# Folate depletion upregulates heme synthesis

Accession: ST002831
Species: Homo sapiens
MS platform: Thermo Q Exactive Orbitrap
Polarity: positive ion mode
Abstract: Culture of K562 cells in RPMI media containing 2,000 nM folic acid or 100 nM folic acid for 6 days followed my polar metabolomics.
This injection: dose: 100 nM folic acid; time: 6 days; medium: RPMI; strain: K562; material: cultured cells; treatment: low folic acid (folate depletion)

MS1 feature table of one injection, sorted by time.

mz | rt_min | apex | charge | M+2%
267.050 | 3.48 | 1.3e6 | - | -
381.087 | 3.48 | 6.1e5 | - | -
192.082 | 3.48 | 5.6e5 | - | -
171.040 | 3.48 | 5.4e5 | - | -
387.151 | 3.48 | 5.0e5 | - | -
273.060 | 3.48 | 4.9e5 | - | -
399.144 | 3.48 | 4.8e5 | - | -
253.140 | 3.48 | 4.0e5 | - | -
411.178 | 3.48 | 3.9e5 | - | -
447.105 | 3.48 | 3.2e5 | - | -
344.097 | 3.48 | 2.8e5 | - | -
165.066 | 3.48 | 2.6e5 | - | -
115.050 | 3.48 | 2.5e5 | - | -
91.039 | 3.48 | 2.1e5 | - | -
813.683 | 3.48 | 1.7e5 | - | -
120.068 | 3.51 | 1.5e6 | - | -
114.068 | 3.51 | 1.1e6 | - | -
254.066 | 3.51 | 1.1e6 | - | -
192.029 | 3.51 | 1.0e6 | - | -
259.042 | 3.51 | 8.0e5 | - | -
170.093 | 3.51 | 6.5e5 | - | -
377.163 | 3.51 | 5.0e5 | - | -
182.009 | 3.51 | 4.9e5 | - | -
138.019 | 3.51 | 4.3e5 | - | -
370.098 | 3.51 | 3.5e5 | - | -
220.093 | 3.51 | 3.4e5 | - | -
100.039 | 3.51 | 3.3e5 | - | -
168.079 | 3.51 | 2.9e5 | - | -
138.055 | 3.51 | 2.8e5 | - | -
217.118 | 3.51 | 2.8e5 | - | -
246.117 | 3.51 | 2.1e5 | - | -
84.508 | 3.51 | 1.8e5 | - | -
185.104 | 3.55 | 7.5e5 | - | -
315.130 | 3.55 | 7.3e5 | - | -
352.103 | 3.55 | 6.8e5 | - | -
269.113 | 3.55 | 3.4e5 | - | -
243.061 | 3.55 | 3.3e5 | - | -
348.093 | 3.55 | 3.2e5 | - | -
132.066 | 3.55 | 3.1e5 | - | -
746.569 | 3.55 | 3.1e5 | - | -
239.055 | 3.55 | 2.7e5 | - | -
113.064 | 3.58 | 1.4e6 | - | -
126.055 | 3.58 | 1.3e6 | - | -
113.077 | 3.58 | 8.1e5 | - | -
265.130 | 3.58 | 3.5e5 | - | -
211.089 | 3.58 | 3.1e5 | - | -
406.098 | 3.58 | 2.2e5 | - | -
380.082 | 3.58 | 2.1e5 | - | -
305.142 | 3.62 | 9.1e5 | - | -
152.048 | 3.62 | 6.5e5 | - | -
109.076 | 3.62 | 4.7e5 | - | -
210.197 | 3.62 | 3.0e5 | - | -
289.055 | 3.62 | 2.5e5 | - | -
134.060 | 3.62 | 2.1e5 | - | -
306.081 | 3.62 | 1.8e5 | - | -
369.044 | 3.62 | 1.7e5 | - | -
113.102 | 3.66 | 1.3e6 | - | -
271.075 | 3.66 | 1.2e6 | - | -
114.077 | 3.66 | 7.0e5 | - | -
287.057 | 3.66 | 5.2e5 | - | -
118.123 | 3.66 | 3.5e5 | - | -
157.078 | 3.66 | 3.4e5 | - | -
810.599 | 3.66 | 3.2e5 | - | -
364.088 | 3.66 | 2.9e5 | - | -
347.061 | 3.69 | 5.7e5 | - | -
188.019 | 3.69 | 3.7e5 | - | -
139.068 | 3.69 | 3.6e5 | - | -
250.119 | 3.69 | 3.6e5 | - | -
82.053 | 3.69 | 3.5e5 | - | -
446.130 | 3.69 | 3.2e5 | - | -
81.045 | 3.69 | 3.1e5 | - | -
223.072 | 3.69 | 3.0e5 | - | -
386.093 | 3.69 | 2.8e5 | - | -
208.022 | 3.69 | 2.7e5 | - | -
113.089 | 3.69 | 2.1e5 | - | -
190.011 | 3.69 | 2.0e5 | - | -
179.082 | 3.69 | 1.4e5 | - | -
220.045 | 3.73 | 6.4e5 | - | -
156.077 | 3.73 | 4.6e5 | - | -
744.554 | 3.73 | 2.9e5 | - | -
158.154 | 3.73 | 2.4e5 | - | -
315.082 | 3.73 | 2.2e5 | - | -
234.134 | 3.73 | 1.7e5 | - | -
178.123 | 3.73 | 1.4e5 | - | -
241.082 | 3.76 | 1.1e6 | - | -
150.055 | 3.76 | 1.0e6 | - | -
99.055 | 3.76 | 8.9e5 | - | -
211.072 | 3.76 | 8.3e5 | - | -
255.098 | 3.76 | 5.9e5 | - | -
303.082 | 3.76 | 5.7e5 | - | -
154.014 | 3.76 | 5.6e5 | - | -
228.062 | 3.76 | 5.4e5 | - | -
268.129 | 3.76 | 3.8e5 | - | -
392.119 | 3.76 | 3.8e5 | - | -
257.113 | 3.76 | 3.3e5 | - | -
412.109 | 3.76 | 2.8e5 | - | -
286.056 | 3.76 | 2.1e5 | - | -
263.096 | 3.76 | 2.1e5 | - | -
312.071 | 3.76 | 1.7e5 | - | -
345.093 | 3.76 | 1.6e5 | - | -
125.071 | 3.80 | 1.4e6 | - | -
400.109 | 3.80 | 1.3e6 | - | -
156.066 | 3.80 | 7.1e5 | - | -
150.113 | 3.80 | 6.4e5 | - | -
313.103 | 3.80 | 6.1e5 | - | -
329.115 | 3.80 | 5.9e5 | - | -
287.087 | 3.80 | 4.9e5 | - | -
145.061 | 3.80 | 4.5e5 | - | -
284.197 | 3.80 | 3.8e5 | - | -
230.988 | 3.80 | 3.4e5 | - | -
129.066 | 3.80 | 3.2e5 | - | -
165.066 | 3.80 | 3.1e5 | - | -
193.058 | 3.80 | 3.0e5 | - | -
184.061 | 3.80 | 3.0e5 | - | -
334.077 | 3.80 | 2.8e5 | - | -
230.248 | 3.80 | 2.6e5 | - | -
440.140 | 3.80 | 2.6e5 | - | -
319.114 | 3.80 | 2.6e5 | - | -
219.060 | 3.80 | 2.3e5 | - | -
236.019 | 3.80 | 2.1e5 | - | -
173.056 | 3.80 | 2.0e5 | - | -
251.114 | 3.80 | 1.9e5 | - | -
370.135 | 3.80 | 1.9e5 | - | -
147.077 | 3.80 | 1.8e5 | - | -
355.114 | 3.80 | 1.7e5 | - | -
280.049 | 3.80 | 1.7e5 | - | -
331.002 | 3.80 | 1.7e5 | - | -
193.072 | 3.80 | 1.6e5 | - | -
329.049 | 3.80 | 1.5e5 | - | -
407.152 | 3.80 | 1.4e5 | - | -
238.092 | 3.80 | 1.4e5 | - | -
107.061 | 3.84 | 6.5e5 | - | -
312.033 | 3.84 | 6.4e5 | - | -
256.093 | 3.84 | 5.6e5 | - | -
194.045 | 3.84 | 5.1e5 | - | -
198.040 | 3.84 | 4.7e5 | - | -
144.066 | 3.84 | 3.9e5 | - | -
201.051 | 3.84 | 3.8e5 | - | -
405.064 | 3.84 | 3.1e5 | - | -
288.108 | 3.84 | 2.9e5 | - | -
428.141 | 3.84 | 2.8e5 | - | -
139.123 | 3.84 | 2.6e5 | - | -
228.098 | 3.84 | 2.5e5 | - | -
327.082 | 3.84 | 2.5e5 | - | -
231.050 | 3.84 | 2.2e5 | - | -
244.045 | 3.84 | 2.2e5 | - | -
333.093 | 3.84 | 2.2e5 | - | -
242.114 | 3.84 | 2.0e5 | - | -
303.119 | 3.84 | 1.9e5 | - | -
285.060 | 3.84 | 1.8e5 | - | -
287.146 | 3.84 | 1.7e5 | - | -
239.055 | 3.84 | 1.5e5 | - | -
357.093 | 3.84 | 1.4e5 | - | -
308.134 | 3.85 | 1.8e5 | - | -
272.040 | 3.87 | 8.3e5 | - | -
419.130 | 3.87 | 7.7e5 | - | -
377.119 | 3.87 | 4.7e5 | - | -
304.139 | 3.87 | 4.2e5 | - | -
264.108 | 3.87 | 3.6e5 | - | -
808.585 | 3.87 | 3.2e5 | 1 | -
197.056 | 3.87 | 3.1e5 | - | -
144.982 | 3.87 | 2.8e5 | - | -
339.264 | 3.87 | 2.7e5 | - | -
273.108 | 3.87 | 2.7e5 | - | -
307.077 | 3.87 | 2.6e5 | - | -
378.103 | 3.87 | 2.5e5 | - | -
398.166 | 3.87 | 2.4e5 | - | -
198.088 | 3.87 | 2.3e5 | - | -
341.098 | 3.87 | 2.2e5 | - | -
315.119 | 3.87 | 2.1e5 | - | -
230.102 | 3.87 | 2.1e5 | - | -
306.082 | 3.87 | 2.0e5 | - | -
156.029 | 3.87 | 1.8e5 | - | -
744.590 | 3.87 | 1.8e5 | - | -
151.050 | 3.87 | 1.8e5 | - | -
331.114 | 3.87 | 1.7e5 | - | -
296.088 | 3.87 | 1.6e5 | - | -
189.040 | 3.87 | 1.6e5 | - | -
233.056 | 3.87 | 1.6e5 | - | -
333.130 | 3.87 | 1.4e5 | - | -
267.097 | 3.87 | 1.4e5 | - | -
269.113 | 3.87 | 1.4e5 | - | -
425.158 | 3.87 | 1.3e5 | - | -
230.030 | 3.87 | 1.2e5 | - | -
343.064 | 3.91 | 1.3e6 | - | -
338.108 | 3.91 | 1.2e6 | 1 | -
239.103 | 3.91 | 1.1e6 | - | -
385.170 | 3.91 | 7.3e5 | - | -
192.087 | 3.91 | 6.2e5 | - | -
321.082 | 3.91 | 5.8e5 | - | -
255.061 | 3.91 | 4.2e5 | - | -
397.109 | 3.91 | 3.7e5 | - | -
224.103 | 3.91 | 3.7e5 | - | -
310.113 | 3.91 | 3.6e5 | - | -
291.071 | 3.91 | 3.4e5 | - | -
241.071 | 3.91 | 2.9e5 | - | -
235.071 | 3.91 | 2.8e5 | - | -
315.174 | 3.91 | 2.6e5 | - | -
784.585 | 3.91 | 2.6e5 | - | -
326.108 | 3.91 | 2.5e5 | - | -
254.114 | 3.91 | 2.3e5 | - | -
190.035 | 3.91 | 2.2e5 | - | -
265.082 | 3.91 | 2.2e5 | - | -
402.065 | 3.91 | 2.2e5 | - | -
316.066 | 3.91 | 2.1e5 | - | -
213.040 | 3.91 | 1.9e5 | - | -
297.070 | 3.91 | 1.9e5 | - | -
228.087 | 3.91 | 1.8e5 | - | -
331.064 | 3.91 | 1.8e5 | - | -
180.029 | 3.91 | 1.7e5 | - | -
217.118 | 3.91 | 1.7e5 | - | -
195.029 | 3.91 | 1.6e5 | - | -
276.108 | 3.91 | 1.6e5 | - | -
354.140 | 3.91 | 1.6e5 | - | -
314.051 | 3.91 | 1.5e5 | - | -
238.071 | 3.91 | 1.5e5 | - | -
171.048 | 3.91 | 1.3e5 | - | -
117.070 | 3.91 | 1.2e5 | - | -
228.050 | 3.94 | 5.9e5 | - | -
266.025 | 3.94 | 3.5e5 | - | -
329.098 | 3.94 | 2.4e5 | - | -
395.130 | 3.94 | 2.4e5 | - | -
119.086 | 3.94 | 2.4e5 | - | -
226.082 | 3.94 | 2.0e5 | - | -
436.109 | 3.94 | 1.8e5 | - | -
121.003 | 3.94 | 1.8e5 | - | -
240.142 | 3.94 | 1.6e5 | - | -
228.106 | 3.94 | 1.5e5 | - | -
129.018 | 3.94 | 1.5e5 | - | -
208.118 | 3.94 | 1.5e5 | - | -
225.064 | 3.94 | 1.4e5 | - | -
140.046 | 3.94 | 1.4e5 | - | -
139.014 | 3.94 | 1.3e5 | - | -
171.040 | 3.98 | 8.0e5 | - | -
124.039 | 3.98 | 5.1e5 | - | -
240.050 | 3.98 | 3.3e5 | - | -
154.069 | 3.98 | 2.3e5 | - | -
158.009 | 3.98 | 2.1e5 | - | -
181.061 | 3.98 | 1.8e5 | - | -
214.083 | 3.98 | 1.5e5 | - | -
227.103 | 4.02 | 1.5e6 | - | -
141.066 | 4.02 | 1.4e6 | - | -
289.067 | 4.02 | 1.4e6 | 1 | -
213.087 | 4.02 | 1.2e6 | - | -
162.040 | 4.02 | 1.1e6 | - | -
332.061 | 4.02 | 8.7e5 | - | -
207.088 | 4.02 | 8.5e5 | - | -
184.024 | 4.02 | 8.0e5 | - | -
143.062 | 4.02 | 6.4e5 | - | -
292.103 | 4.02 | 6.0e5 | - | -
366.140 | 4.02 | 5.0e5 | - | -
422.093 | 4.02 | 3.8e5 | - | -
284.040 | 4.02 | 2.9e5 | - | -
294.072 | 4.02 | 2.7e5 | - | -
320.098 | 4.02 | 2.2e5 | - | -
140.034 | 4.02 | 2.2e5 | - | -
116.034 | 4.02 | 2.1e5 | - | -
154.050 | 4.02 | 2.1e5 | - | -
210.088 | 4.02 | 1.9e5 | - | -
338.342 | 4.02 | 1.6e5 | - | -
229.097 | 4.02 | 1.4e5 | - | -
346.114 | 4.02 | 1.4e5 | - | -
285.108 | 4.02 | 1.3e5 | - | -
774.601 | 4.02 | 1.2e5 | - | -
342.082 | 4.02 | 1.2e5 | - | -
252.108 | 4.05 | 1.5e6 | 1 | -
295.140 | 4.05 | 7.0e5 | - | -
206.103 | 4.05 | 4.9e5 | - | -
233.113 | 4.05 | 4.8e5 | - | -
274.103 | 4.05 | 3.6e5 | - | -
212.103 | 4.05 | 3.4e5 | - | -
304.103 | 4.05 | 3.2e5 | - | -
195.077 | 4.05 | 2.6e5 | - | -
202.035 | 4.05 | 2.5e5 | - | -
156.077 | 4.05 | 2.1e5 | - | -
138.066 | 4.05 | 2.0e5 | - | -
189.059 | 4.05 | 1.9e5 | - | -
266.077 | 4.05 | 1.9e5 | - | -
128.071 | 4.05 | 1.7e5 | - | -
144.029 | 4.05 | 1.5e5 | - | -
340.114 | 4.05 | 1.4e5 | - | -
282.059 | 4.05 | 1.3e5 | - | -
146.045 | 4.05 | 1.2e5 | - | -
216.099 | 4.05 | 1.1e5 | - | -
298.104 | 4.05 | 1.0e5 | - | -
180.066 | 4.09 | 6.7e5 | - | -
139.087 | 4.09 | 4.3e5 | - | -
115.050 | 4.09 | 2.1e5 | - | -
280.114 | 4.09 | 1.9e5 | - | -
179.093 | 4.09 | 1.7e5 | - | -
199.061 | 4.09 | 1.6e5 | - | -
95.024 | 4.12 | 9.4e5 | - | -
113.035 | 4.12 | 2.6e5 | - | -
157.091 | 4.12 | 1.7e5 | - | -
235.081 | 4.12 | 1.5e5 | - | -
105.063 | 4.16 | 1.5e6 | - | -
87.052 | 4.16 | 1.1e6 | - | -
138.055 | 4.16 | 3.9e5 | - | -
321.129 | 4.16 | 3.1e5 | - | -
370.124 | 4.16 | 2.8e5 | - | -
185.101 | 4.16 | 2.6e5 | - | -
298.150 | 4.16 | 2.3e5 | - | -
258.097 | 4.16 | 1.4e5 | - | -
374.108 | 4.16 | 1.4e5 | - | -
121.076 | 4.16 | 1.4e5 | - | -
315.119 | 4.16 | 1.2e5 | - | -
414.178 | 4.20 | 8.7e5 | - | -
276.071 | 4.20 | 8.1e5 | - | -
302.071 | 4.20 | 7.7e5 | 1 | -
330.102 | 4.20 | 6.8e5 | - | -
178.071 | 4.20 | 6.5e5 | - | -
164.034 | 4.20 | 6.3e5 | - | -
307.026 | 4.20 | 5.2e5 | 1 | -
233.066 | 4.20 | 4.6e5 | - | -
314.092 | 4.20 | 4.6e5 | - | -
386.146 | 4.20 | 3.7e5 | - | -
275.074 | 4.20 | 3.6e5 | - | -
200.103 | 4.20 | 2.8e5 | - | -
260.124 | 4.20 | 2.3e5 | - | -
413.182 | 4.20 | 2.1e5 | - | -
150.055 | 4.20 | 1.9e5 | - | -
103.039 | 4.20 | 1.8e5 | - | -
323.087 | 4.20 | 1.7e5 | - | -
360.093 | 4.20 | 1.7e5 | - | -
344.068 | 4.20 | 1.7e5 | - | -
224.094 | 4.20 | 1.6e5 | - | -
296.035 | 4.20 | 1.6e5 | - | -
206.066 | 4.20 | 1.5e5 | - | -
368.136 | 4.20 | 1.5e5 | - | -
390.104 | 4.20 | 1.5e5 | - | -
200.165 | 4.20 | 1.5e5 | - | -
272.124 | 4.20 | 1.5e5 | - | -
663.454 | 4.20 | 1.3e5 | - | -
238.071 | 4.20 | 1.1e5 | - | -
136.040 | 4.20 | 1.0e5 | - | -
181.071 | 4.23 | 1.2e6 | - | -
242.066 | 4.23 | 1.0e6 | - | -
149.045 | 4.23 | 1.0e6 | - | -
214.035 | 4.23 | 4.2e5 | - | -
255.050 | 4.23 | 4.1e5 | - | -
234.061 | 4.23 | 3.9e5 | - | -
128.034 | 4.23 | 3.8e5 | - | -
209.056 | 4.23 | 2.9e5 | - | -
251.087 | 4.23 | 2.9e5 | - | -
323.145 | 4.23 | 2.7e5 | - | -
198.097 | 4.23 | 2.6e5 | - | -
114.055 | 4.23 | 2.6e5 | - | -
127.039 | 4.23 | 1.9e5 | - | -
259.056 | 4.23 | 1.5e5 | - | -
361.075 | 4.23 | 1.5e5 | - | -
280.129 | 4.23 | 1.4e5 | - | -
251.066 | 4.23 | 1.4e5 | - | -
298.054 | 4.23 | 1.3e5 | - | -
160.061 | 4.23 | 1.2e5 | - | -
212.067 | 4.23 | 1.1e5 | - | -
162.076 | 4.27 | 1.4e6 | - | -
300.069 | 4.27 | 1.0e6 | 1 | -
375.090 | 4.27 | 3.7e5 | - | -
134.118 | 4.27 | 2.1e5 | - | -
263.124 | 4.27 | 1.4e5 | - | -
181.037 | 4.27 | 1.3e5 | - | -
143.088 | 4.30 | 4.9e5 | - | -
144.079 | 4.30 | 4.7e5 | - | -
452.104 | 4.30 | 3.5e5 | - | -
480.136 | 4.30 | 2.7e5 | - | -
161.096 | 4.30 | 1.7e5 | - | -
278.025 | 4.30 | 1.4e5 | - | -
228.087 | 4.30 | 1.4e5 | - | -
143.128 | 4.30 | 1.3e5 | - | -
347.108 | 4.30 | 1.3e5 | - | -
433.332 | 4.30 | 1.2e5 | - | -
140.046 | 4.34 | 1.3e6 | - | -
107.061 | 4.34 | 7.2e5 | - | -
398.166 | 4.34 | 2.5e5 | - | -
158.081 | 4.34 | 1.5e5 | - | -
148.982 | 4.34 | 1.5e5 | - | -
197.092 | 4.38 | 1.1e6 | - | -
112.087 | 4.38 | 7.5e5 | - | -
139.050 | 4.38 | 6.6e5 | - | -
214.119 | 4.38 | 5.4e5 | - | -
142.111 | 4.38 | 3.8e5 | - | -
143.076 | 4.38 | 3.8e5 | - | -
370.135 | 4.38 | 3.6e5 | - | -
98.071 | 4.38 | 2.5e5 | - | -
319.066 | 4.38 | 9.9e4 | - | -
190.071 | 4.41 | 6.2e5 | - | -
191.049 | 4.41 | 5.8e5 | - | -
229.034 | 4.41 | 3.4e5 | - | -
222.061 | 4.41 | 3.2e5 | - | -
286.092 | 4.41 | 3.1e5 | - | -
184.108 | 4.41 | 3.0e5 | - | -
247.045 | 4.41 | 2.8e5 | - | -
149.071 | 4.41 | 2.2e5 | - | -
663.454 | 4.41 | 1.9e5 | - | -
182.056 | 4.41 | 1.8e5 | - | -
263.087 | 4.41 | 1.6e5 | - | -
196.072 | 4.41 | 1.4e5 | - | -
275.038 | 4.41 | 1.4e5 | - | -
188.092 | 4.41 | 1.2e5 | - | -
253.082 | 4.45 | 1.3e6 | 1 | -
